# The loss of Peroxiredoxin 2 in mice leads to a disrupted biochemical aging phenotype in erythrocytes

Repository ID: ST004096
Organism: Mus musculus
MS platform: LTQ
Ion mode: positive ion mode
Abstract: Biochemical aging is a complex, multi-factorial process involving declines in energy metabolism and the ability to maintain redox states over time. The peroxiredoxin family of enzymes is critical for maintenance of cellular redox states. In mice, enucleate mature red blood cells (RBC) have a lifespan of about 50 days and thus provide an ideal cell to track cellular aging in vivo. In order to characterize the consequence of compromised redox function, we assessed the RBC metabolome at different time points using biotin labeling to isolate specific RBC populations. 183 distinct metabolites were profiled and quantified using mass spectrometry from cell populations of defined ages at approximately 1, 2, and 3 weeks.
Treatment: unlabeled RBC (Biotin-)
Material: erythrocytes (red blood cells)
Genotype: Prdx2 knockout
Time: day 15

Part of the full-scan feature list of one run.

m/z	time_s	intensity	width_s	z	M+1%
630.0	279	2.1e4	2	-	-
619.0	279	1.5e4	4	-	-
439.2	279	1.4e4	4	-	-
632.5	279	1.1e4	7	-	-
628.1	279	4.4e4	2	1	34
288.1	279	1.9e4	13	-	-
352.2	279	1.5e4	6	-	-
346.2	279	1.4e4	9	-	-
611.4	279	1.2e4	2	-	-
639.0	280	3.0e4	3	-	-
634.9	280	1.7e4	2	-	-
635.7	280	1.3e4	2	-	-
834.3	280	1.1e4	4	-	-
651.0	280	2.1e4	2	1	48
642.5	280	1.6e4	3	-	-
622.3	280	1.1e4	3	-	-
208.2	280	4.7e4	8	-	-
652.6	280	2.6e4	2	1	32
649.9	280	2.4e4	2	-	-
656.7	280	2.3e4	3	-	-
402.4	280	2.2e4	5	-	-
533.4	280	2.0e4	3	-	-
565.8	280	1.2e4	3	-	-
241.1	281	5.3e4	2	-	-
661.1	281	3.5e4	2	-	-
673.4	281	1.7e4	2	-	-
263.1	281	1.6e4	5	-	-
813.2	281	1.6e4	7	-	-
523.9	281	1.5e4	3	1	49
393.1	281	1.2e4	4	-	-
245.1	281	6.1e4	2	-	-
672.0	281	3.3e4	2	-	-
281.9	281	3.1e4	2	-	-
541.2	281	2.9e4	2	-	-
667.8	281	2.6e4	2	1	32
532.5	281	2.5e4	3	-	-
534.4	281	2.2e4	2	-	-
543.5	281	1.5e4	3	-	-
536.1	281	1.3e4	3	-	-
425.2	281	1.1e4	7	-	-
